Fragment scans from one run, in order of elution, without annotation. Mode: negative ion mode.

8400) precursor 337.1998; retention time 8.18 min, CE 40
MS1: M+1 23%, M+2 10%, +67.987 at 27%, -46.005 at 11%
(83.0490,17) (88.9891,3) (96.9594,3) (99.0809,5) (132.9800,6) (200.9681,3) (215.9776,8) (216.0039,13) (225.2250,9) (251.2015,14) (269.1814,3) (269.2124,100) (276.9926,4) (291.1995,3) (296.9998,5) (301.0016,6) (316.9907,8) (337.2007,52)

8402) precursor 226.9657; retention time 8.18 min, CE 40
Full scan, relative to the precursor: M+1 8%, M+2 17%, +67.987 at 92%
(70.9980,5) (86.9924,12) (92.9952,2) (102.9877,13) (114.9874,18) (130.9826,83) (140.9955,6) (142.9931,10) (158.1558,2) (158.9776,100) (163.0002,10) (176.9984,2) (178.9944,11) (181.0727,6) (187.0018,4) (206.9897,10) (210.9772,9)

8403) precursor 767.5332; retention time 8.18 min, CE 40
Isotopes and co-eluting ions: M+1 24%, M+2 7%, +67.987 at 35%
(62.9763,19) (63.8939,19) (63.8986,22) (76.9455,18) (168.9177,20) (255.2353,48) (277.2217,29) (279.2344,100) (300.9740,99) (301.0163,41) (384.6833,24) (390.0724,22) (489.3224,24) (709.9192,56)

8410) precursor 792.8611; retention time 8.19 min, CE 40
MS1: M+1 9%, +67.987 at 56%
(63.0724,69) (133.8631,69) (301.0094,100) (313.3058,89) (343.2081,82) (653.4794,88) (677.6683,81)

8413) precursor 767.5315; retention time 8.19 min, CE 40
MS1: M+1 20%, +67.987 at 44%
(53.9482,14) (131.0259,15) (255.2355,25) (277.2195,30) (279.2367,66) (300.9786,100) (469.4273,21) (637.5128,16) (710.4090,37) (739.5142,18)

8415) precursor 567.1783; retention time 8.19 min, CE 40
(112.9845,100) (114.9885,9) (130.9838,14) (137.0894,9) (158.9775,56) (169.7960,8) (180.9741,16) (226.9659,38) (294.9560,14) (295.2322,25) (300.9879,57) (317.2155,11) (335.1633,10) (337.9173,8) (363.2178,16) (507.1968,8) (507.3640,9) (515.4304,8)

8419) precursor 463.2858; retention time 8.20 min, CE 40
(94.0240,11) (102.9488,35) (112.9854,14) (146.9396,31) (190.9302,36) (214.0540,11) (214.0823,12) (214.1194,33) (214.1572,62) (214.1971,12) (221.7573,20) (300.9997,17) (390.3713,11) (395.1789,11) (412.9867,10) (423.0008,11) (463.2843,100)

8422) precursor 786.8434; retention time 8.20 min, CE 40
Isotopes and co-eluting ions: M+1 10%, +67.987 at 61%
(181.0051,31) (199.7708,34) (279.0040,34) (300.9702,100) (301.0117,70) (348.2880,36) (530.0353,36) (622.4456,33)

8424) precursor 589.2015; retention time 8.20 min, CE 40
(112.9845,100) (180.9724,18) (248.9324,2) (248.9605,51) (300.9943,3) (316.9482,29) (384.9362,4) (421.1993,3) (489.1878,3)

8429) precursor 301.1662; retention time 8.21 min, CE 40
(136.9315,19) (164.9265,48) (174.9575,6) (185.0030,3) (197.0044,5) (217.0718,49) (232.9853,5) (240.9912,8) (243.2014,5) (249.9377,3) (252.9935,10) (260.9988,4) (281.0063,4) (285.1347,21) (296.2939,3) (301.1702,100)

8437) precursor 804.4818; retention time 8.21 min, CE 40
(60.0110,6) (78.9583,19) (96.1066,7) (96.1140,8) (177.1348,7) (216.0934,41) (216.1201,28) (255.2335,35) (279.2360,10) (281.2484,100) (300.9995,22) (368.9345,8) (393.8048,7) (425.2594,7) (431.5210,6) (469.5070,10) (538.4562,7) (744.5685,16)

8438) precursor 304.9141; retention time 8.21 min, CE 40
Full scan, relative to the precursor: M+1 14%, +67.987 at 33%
(118.9654,15) (146.9603,78) (156.1695,2) (160.9776,3) (174.9300,2) (174.9555,100) (178.9932,2) (214.7929,17) (214.8192,8) (216.9906,3) (236.9511,2) (244.9852,3) (264.9934,6) (301.0016,6) (304.9140,10)

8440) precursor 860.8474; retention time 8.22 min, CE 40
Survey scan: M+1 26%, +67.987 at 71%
(149.9877,17) (151.8182,19) (204.1008,18) (300.9768,100) (710.2686,44)

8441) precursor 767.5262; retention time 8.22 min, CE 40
(78.9580,41) (221.7592,55) (255.2361,32) (279.2370,100) (300.9602,33) (301.0082,93) (403.2198,25) (410.8575,24) (710.2874,28)

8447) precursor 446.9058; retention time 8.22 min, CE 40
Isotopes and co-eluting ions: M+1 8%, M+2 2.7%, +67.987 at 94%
(59.0131,2) (118.9665,4) (146.9603,44) (174.9554,100) (208.9790,3) (225.0071,7) (242.9436,46) (301.0034,6) (310.9304,8) (311.1877,4)

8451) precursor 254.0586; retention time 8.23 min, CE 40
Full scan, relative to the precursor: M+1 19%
(62.3985,1) (75.4861,1) (82.4667,1) (101.3932,1) (120.4910,1) (152.5663,1) (176.3540,2) (215.8166,15) (226.0594,3) (254.0581,100)

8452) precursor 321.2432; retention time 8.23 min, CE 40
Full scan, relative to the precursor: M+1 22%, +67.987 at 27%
(96.9598,15) (138.1169,11) (146.9615,13) (174.9573,38) (209.1555,16) (215.8038,40) (215.8384,16) (221.1561,16) (221.7406,28) (221.7620,15) (252.9913,18) (253.0507,100) (253.2184,12) (254.9883,15) (261.0002,18) (280.9853,15) (300.9971,32) (303.2343,23)

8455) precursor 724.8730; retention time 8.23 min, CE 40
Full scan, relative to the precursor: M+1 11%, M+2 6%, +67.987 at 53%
(64.0317,10) (112.9861,10) (184.0242,10) (216.0683,100) (300.9851,28) (636.1019,13)

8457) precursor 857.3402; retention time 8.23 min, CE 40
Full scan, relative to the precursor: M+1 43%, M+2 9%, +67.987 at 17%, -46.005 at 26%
(204.0065,13) (214.9738,66) (215.0002,100) (279.2377,17) (300.9976,43) (362.2732,16) (456.3752,13)

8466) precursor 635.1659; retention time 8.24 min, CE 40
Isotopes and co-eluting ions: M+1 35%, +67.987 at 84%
(112.9859,6) (213.8297,100) (300.9712,11) (301.0110,13) (597.7928,6)

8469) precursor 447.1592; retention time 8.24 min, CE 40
(59.0132,3) (118.9668,3) (146.9604,43) (160.9780,2) (174.9555,100) (208.9785,2) (225.0073,5) (242.9435,47) (243.1960,5) (300.9852,7) (310.9301,8) (311.1835,9)

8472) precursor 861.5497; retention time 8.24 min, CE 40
(74.9330,15) (78.9583,22) (121.0405,17) (133.8307,18) (217.9111,17) (281.2522,25) (301.0009,100) (343.7821,15) (471.1932,16) (710.3793,32)

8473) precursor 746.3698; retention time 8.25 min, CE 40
(78.9587,27) (92.9212,8) (152.9966,30) (255.2332,58) (256.2373,40) (279.2329,100) (280.2360,83) (282.2509,11) (300.9995,23) (304.0652,11) (351.8207,9)

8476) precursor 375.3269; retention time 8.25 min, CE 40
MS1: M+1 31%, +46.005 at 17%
(79.0548,1) (81.0335,2) (102.9557,5) (112.9845,1) (122.0376,1) (170.9453,1) (216.9416,2) (238.9348,1) (300.9830,1) (331.3389,1) (333.3169,6) (375.3272,100)

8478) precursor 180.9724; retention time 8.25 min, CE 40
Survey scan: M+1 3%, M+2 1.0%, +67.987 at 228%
(71.0128,3) (89.0232,3) (101.0232,3) (112.9845,100)

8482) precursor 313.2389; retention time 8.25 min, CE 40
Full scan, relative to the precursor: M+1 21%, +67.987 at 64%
(146.9618,9) (148.9669,7) (150.1008,10) (151.1033,7) (174.9575,13) (176.9621,14) (183.1410,6) (215.9808,26) (216.0073,22) (245.2037,11) (251.2406,9) (264.9947,7) (272.9988,8) (292.9892,7) (293.0021,7) (295.2282,45) (300.9770,9) (313.2400,100)

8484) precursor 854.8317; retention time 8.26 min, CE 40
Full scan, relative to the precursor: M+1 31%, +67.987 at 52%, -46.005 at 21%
(80.9901,22) (81.9964,19) (143.0129,23) (300.9786,100) (335.7784,24) (515.9338,25) (840.8033,23)

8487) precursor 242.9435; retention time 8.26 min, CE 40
(59.0126,28) (118.9651,14) (146.9602,71) (160.9760,2) (174.9553,100)

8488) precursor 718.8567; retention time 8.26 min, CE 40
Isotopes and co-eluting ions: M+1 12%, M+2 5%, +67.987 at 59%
(174.9570,13) (190.8770,12) (215.0264,52) (215.0528,100) (300.9972,44) (342.7508,12) (449.2856,12) (631.9634,13)

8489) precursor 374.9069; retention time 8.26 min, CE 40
(81.0334,21) (102.9557,100) (112.9846,19) (122.0362,20) (170.9461,12) (215.8512,35) (238.9324,24) (301.0057,7) (331.3383,17) (333.3170,75) (334.9973,6)

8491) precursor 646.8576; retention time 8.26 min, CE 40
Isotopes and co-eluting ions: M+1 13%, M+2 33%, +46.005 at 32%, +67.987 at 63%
(70.9789,22) (300.9915,100) (379.2661,25) (575.6158,25)

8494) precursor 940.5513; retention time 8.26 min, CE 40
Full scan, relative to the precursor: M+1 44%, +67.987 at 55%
(123.9098,29) (223.8106,22) (278.6902,25) (300.9822,100)

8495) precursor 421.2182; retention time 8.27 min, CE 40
(59.0649,9) (99.0080,20) (112.9856,34) (120.9620,29) (126.0440,11) (148.9564,100) (202.2283,11) (215.7907,92) (216.9464,28) (284.9359,46) (285.2486,31) (300.9952,36) (353.2354,44) (375.3279,96)

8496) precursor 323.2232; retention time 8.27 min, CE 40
(178.9941,12) (186.9402,14) (199.0017,12) (211.2094,25) (214.9928,14) (215.7678,31) (215.8016,15) (216.9901,20) (221.7595,12) (254.9307,17) (255.1969,68) (261.2256,29) (262.9960,10) (279.2366,21) (282.9826,16) (301.0139,10) (302.9871,16) (323.2270,100)

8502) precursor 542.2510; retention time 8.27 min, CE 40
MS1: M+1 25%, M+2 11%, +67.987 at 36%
(78.9585,5) (85.9740,4) (277.2173,100) (300.9704,17) (301.0134,15) (305.2757,4) (306.1173,4) (355.1999,5) (474.2630,70)

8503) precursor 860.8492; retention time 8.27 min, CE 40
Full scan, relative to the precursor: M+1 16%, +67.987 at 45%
(83.0569,13) (300.9857,100) (363.8641,17) (711.1418,24)

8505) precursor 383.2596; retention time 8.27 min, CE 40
(71.0496,12) (110.9747,100) (150.9549,18) (178.9497,21) (178.9637,46) (190.9951,9) (246.9383,9) (299.2047,6) (300.9879,24) (302.9921,8) (314.9885,7) (315.2567,9) (317.0798,6) (327.2359,8) (343.0008,7) (357.4343,6) (362.9961,7) (383.2602,92)

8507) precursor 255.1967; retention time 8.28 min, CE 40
(71.0494,10) (78.9584,7) (92.9953,11) (186.9408,22) (194.9894,12) (206.9888,9) (211.2068,25) (214.9962,17) (217.1476,6) (217.1917,18) (221.7543,9) (235.0024,7) (237.1872,6) (255.2002,100)

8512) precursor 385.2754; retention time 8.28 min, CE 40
(112.9846,100) (180.9725,15) (248.9606,15) (385.2728,2)

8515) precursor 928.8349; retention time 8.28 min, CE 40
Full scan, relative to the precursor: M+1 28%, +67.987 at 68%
(169.8700,22) (270.3326,28) (300.9678,76) (301.0105,100) (475.4885,25) (710.1992,31) (710.3254,41) (759.9976,24)

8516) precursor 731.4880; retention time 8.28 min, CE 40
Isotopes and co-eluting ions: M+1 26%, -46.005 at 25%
(214.0525,27) (241.2208,50) (260.3006,27) (279.2370,69) (300.9857,100) (622.6292,32) (629.6781,25)

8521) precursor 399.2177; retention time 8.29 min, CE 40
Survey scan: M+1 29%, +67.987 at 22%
(78.9584,3) (92.9282,2) (96.1040,2) (97.9999,19) (99.0076,13) (148.9178,2) (194.9249,2) (299.1697,2) (299.2061,8) (301.0008,4) (301.2172,34) (308.6639,2) (311.2422,2) (330.9841,3) (338.9904,4) (355.2314,4) (378.9912,4) (399.2177,100)

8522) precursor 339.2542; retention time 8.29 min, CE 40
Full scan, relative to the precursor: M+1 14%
(55.8992,3) (59.0127,98) (162.0564,4) (183.0133,16) (202.0645,4) (225.2237,8) (250.9952,5) (271.2281,100) (278.9890,5) (279.2339,8) (288.9909,4) (297.2434,62) (298.9966,6) (300.9976,25) (319.0009,5) (339.2593,51)

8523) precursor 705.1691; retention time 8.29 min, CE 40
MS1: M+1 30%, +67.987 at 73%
(57.9698,13) (112.9852,34) (186.1273,16) (274.8970,16) (300.9633,37) (301.0053,100) (500.0869,20) (543.0228,19) (584.4390,16) (645.1047,17)

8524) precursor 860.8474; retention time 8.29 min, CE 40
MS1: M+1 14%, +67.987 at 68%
(60.2688,10) (62.4022,17) (87.6716,9) (157.5516,10) (215.4841,100) (295.8572,9) (300.9704,11) (301.0046,17)

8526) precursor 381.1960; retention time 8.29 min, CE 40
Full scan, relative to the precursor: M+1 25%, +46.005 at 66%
(146.9620,3) (160.9777,3) (174.9574,5) (176.9617,5) (214.1702,4) (214.1954,18) (225.0107,5) (257.0742,4) (295.2320,3) (300.9924,7) (313.2433,4) (320.9999,2) (349.1761,4) (351.1862,10) (353.2051,3) (361.0016,3) (379.1857,4) (381.1954,100)

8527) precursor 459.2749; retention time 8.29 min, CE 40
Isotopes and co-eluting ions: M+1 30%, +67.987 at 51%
(98.0006,17) (99.0086,16) (110.8562,5) (213.9291,100) (271.8320,6) (299.2040,10) (300.9760,17) (301.2209,7) (391.2676,16) (399.2177,73) (419.0044,7)

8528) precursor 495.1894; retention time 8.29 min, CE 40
(63.9208,6) (86.9857,13) (112.9844,49) (146.9621,22) (154.9751,19) (174.9560,34) (222.9623,29) (290.9480,33) (300.9966,19) (328.8847,8) (351.1848,6) (381.1963,100) (427.2059,7)

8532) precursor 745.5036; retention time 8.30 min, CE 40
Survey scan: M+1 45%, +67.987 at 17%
(78.9579,17) (96.9689,2) (152.9950,17) (171.0071,4) (215.8294,2) (215.8500,22) (255.2332,52) (256.2384,2) (268.8999,2) (279.2005,3) (279.2331,100) (281.2485,12) (282.2554,7) (300.9989,5) (391.2262,2) (535.8209,2) (538.6987,3) (745.5028,21)

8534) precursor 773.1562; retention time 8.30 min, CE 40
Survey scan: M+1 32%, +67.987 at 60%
(112.9854,16) (116.0738,10) (216.0265,100) (261.7612,10) (300.9998,22)

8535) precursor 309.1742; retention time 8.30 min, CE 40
(79.9568,3) (96.9590,47) (104.9528,24) (110.9756,4) (112.9857,4) (172.9420,2) (204.9904,3) (209.1210,2) (216.0071,4) (216.0435,3) (216.2422,6) (216.2644,6) (240.9351,3) (240.9928,4) (268.9864,3) (291.2007,3) (300.9989,4) (309.1743,100)

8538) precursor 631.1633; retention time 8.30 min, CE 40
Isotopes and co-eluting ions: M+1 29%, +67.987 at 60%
(84.0362,14) (99.9796,14) (174.9576,16) (221.1647,16) (300.9625,38) (301.0053,100) (381.2007,25)

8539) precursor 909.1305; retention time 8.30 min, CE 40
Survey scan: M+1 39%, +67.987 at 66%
(97.0021,20) (107.0507,21) (300.9617,37) (301.0046,100) (538.0394,18) (552.7961,23) (709.8807,49)

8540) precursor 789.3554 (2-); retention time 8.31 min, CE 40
(121.8904,25) (143.2238,25) (205.5652,25) (221.7244,35) (221.7461,61) (300.9439,25) (301.0077,100) (369.6863,31) (388.5170,27) (1026.9542,32) (1410.4922,35) (1469.3914,32)

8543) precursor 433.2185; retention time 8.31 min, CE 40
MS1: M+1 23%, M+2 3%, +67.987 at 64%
(78.9583,2) (112.9845,77) (152.9965,3) (279.2369,5) (297.1895,3) (297.2436,97) (301.0073,5) (319.2283,3) (337.2263,2) (365.1802,3) (365.2306,100)

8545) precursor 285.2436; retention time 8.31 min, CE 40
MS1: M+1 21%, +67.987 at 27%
(78.9584,2) (120.9622,3) (148.9563,9) (178.9933,2) (180.9921,1) (216.9457,1) (216.9917,3) (232.8259,1) (239.2413,2) (244.9867,3) (264.9941,4) (285.2436,100)

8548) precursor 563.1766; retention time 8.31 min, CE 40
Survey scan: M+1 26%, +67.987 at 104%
(57.9786,8) (112.9847,53) (146.9603,38) (148.0094,9) (154.9744,17) (163.0108,8) (174.9553,68) (222.9628,16) (242.9454,15) (290.9469,39) (300.9671,21) (301.0089,38) (303.8196,9) (381.1966,100) (427.2055,16) (449.1851,17) (495.1899,11) (537.9142,8)

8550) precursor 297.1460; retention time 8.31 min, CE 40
(155.1069,47) (171.1023,22) (251.2380,19) (279.2330,100) (295.2271,16)

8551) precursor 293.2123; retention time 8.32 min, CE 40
(59.0127,27) (89.0233,54) (96.9590,100) (157.0112,35) (221.7618,7) (244.9859,8) (252.9911,10) (253.0167,6) (272.9993,9) (275.2078,7)

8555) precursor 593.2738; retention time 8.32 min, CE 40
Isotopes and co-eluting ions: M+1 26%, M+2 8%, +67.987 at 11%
(65.9185,3) (78.9579,28) (96.9686,5) (116.9677,3) (152.9949,62) (193.2027,3) (207.1829,3) (223.0016,8) (241.0126,12) (277.2174,35) (300.9839,9) (315.0504,9) (483.0206,3) (501.1222,3) (593.2739,100)

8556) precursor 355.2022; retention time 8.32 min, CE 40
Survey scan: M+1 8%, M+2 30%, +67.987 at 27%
(190.9931,3) (218.9581,2) (218.9857,5) (231.0095,2) (297.2438,35) (300.9904,15) (314.9907,5) (334.9986,6) (355.2006,100)

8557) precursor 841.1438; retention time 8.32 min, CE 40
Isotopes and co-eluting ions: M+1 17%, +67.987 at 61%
(82.9700,19) (213.7551,100) (250.8268,18) (300.9728,53) (301.0130,33) (471.4826,18)

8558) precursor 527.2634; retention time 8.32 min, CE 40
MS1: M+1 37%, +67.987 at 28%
(83.8820,7) (84.9902,8) (96.9926,10) (98.0003,18) (99.0090,20) (157.0520,7) (180.1757,8) (299.2045,12) (300.9698,38) (301.0136,33) (301.2171,46) (327.6632,7) (399.2162,73) (421.2052,16) (459.2830,24) (467.2054,100) (472.3065,8) (527.2669,53)

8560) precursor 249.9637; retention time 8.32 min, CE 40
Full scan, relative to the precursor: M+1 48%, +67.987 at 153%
(75.0874,5) (80.9740,9) (92.0471,6) (112.9844,100) (113.9878,99) (154.8195,5) (175.8867,4) (196.1754,4) (215.8090,5) (216.2371,14) (216.2574,22)

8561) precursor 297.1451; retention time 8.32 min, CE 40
(155.1069,42) (171.1037,19) (251.2384,33) (279.2333,100) (295.2278,30) (297.1449,29)

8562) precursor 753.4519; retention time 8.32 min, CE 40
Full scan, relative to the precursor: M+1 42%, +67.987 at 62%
(85.1018,31) (165.8877,25) (182.2062,26) (182.7981,29) (221.7491,59) (221.7719,37) (225.7540,26) (232.2178,28) (297.2468,53) (300.9340,24) (300.9912,100) (365.2352,60) (439.3498,38) (601.3553,28) (635.9473,31) (710.7944,27)

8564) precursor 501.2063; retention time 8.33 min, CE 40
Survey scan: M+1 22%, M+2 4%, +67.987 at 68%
(112.9845,100) (180.9724,10) (279.2362,3) (297.1879,2) (297.2434,89) (300.9768,9) (301.0179,3) (319.2321,2) (365.2305,82) (433.2229,4)

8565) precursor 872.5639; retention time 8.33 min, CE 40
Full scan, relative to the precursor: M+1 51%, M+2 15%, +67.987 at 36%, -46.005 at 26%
(70.9809,16) (112.9855,25) (190.8355,19) (214.9531,21) (300.9954,100) (375.0323,18) (393.4848,20) (711.2874,22) (711.4136,26)

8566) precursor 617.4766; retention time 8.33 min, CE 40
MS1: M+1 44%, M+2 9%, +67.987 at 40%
(215.1835,14) (215.2098,6) (279.2356,2) (297.2436,100) (300.9838,5) (317.2137,4) (319.2275,4) (617.4779,50)

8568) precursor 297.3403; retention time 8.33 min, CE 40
(155.1071,45) (251.2378,37) (279.2332,100) (295.2266,34)

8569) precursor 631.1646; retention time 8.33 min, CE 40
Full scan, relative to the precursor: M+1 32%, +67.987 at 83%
(71.8957,14) (82.8784,12) (143.8377,13) (146.9613,24) (174.9577,42) (190.0289,14) (203.9219,12) (232.8591,14) (300.9947,100) (381.2028,44) (407.1113,17)

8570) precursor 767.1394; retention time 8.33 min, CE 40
(75.9420,15) (108.8668,15) (155.9390,15) (173.8194,15) (241.1502,16) (277.2205,32) (279.2379,54) (300.9839,100) (497.7315,23) (523.2375,20) (709.9376,30)

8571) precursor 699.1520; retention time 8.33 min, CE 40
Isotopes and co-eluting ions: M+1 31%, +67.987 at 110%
(83.9549,8) (84.0279,10) (214.2084,100) (214.2347,57) (281.2513,13) (300.9898,44) (340.9730,10) (364.6779,10) (488.7207,11) (679.7414,11)

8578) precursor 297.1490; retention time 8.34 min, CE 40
(155.1070,47) (251.2379,51) (279.2337,100) (295.2320,31)

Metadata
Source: Triticum aestivum
Mass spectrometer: Thermo Q Exactive HF-X Orbitrap
Method: negative polarity, C18
Extract: 80% methanol
Strain: Zhoumai 22
Material: grain
Run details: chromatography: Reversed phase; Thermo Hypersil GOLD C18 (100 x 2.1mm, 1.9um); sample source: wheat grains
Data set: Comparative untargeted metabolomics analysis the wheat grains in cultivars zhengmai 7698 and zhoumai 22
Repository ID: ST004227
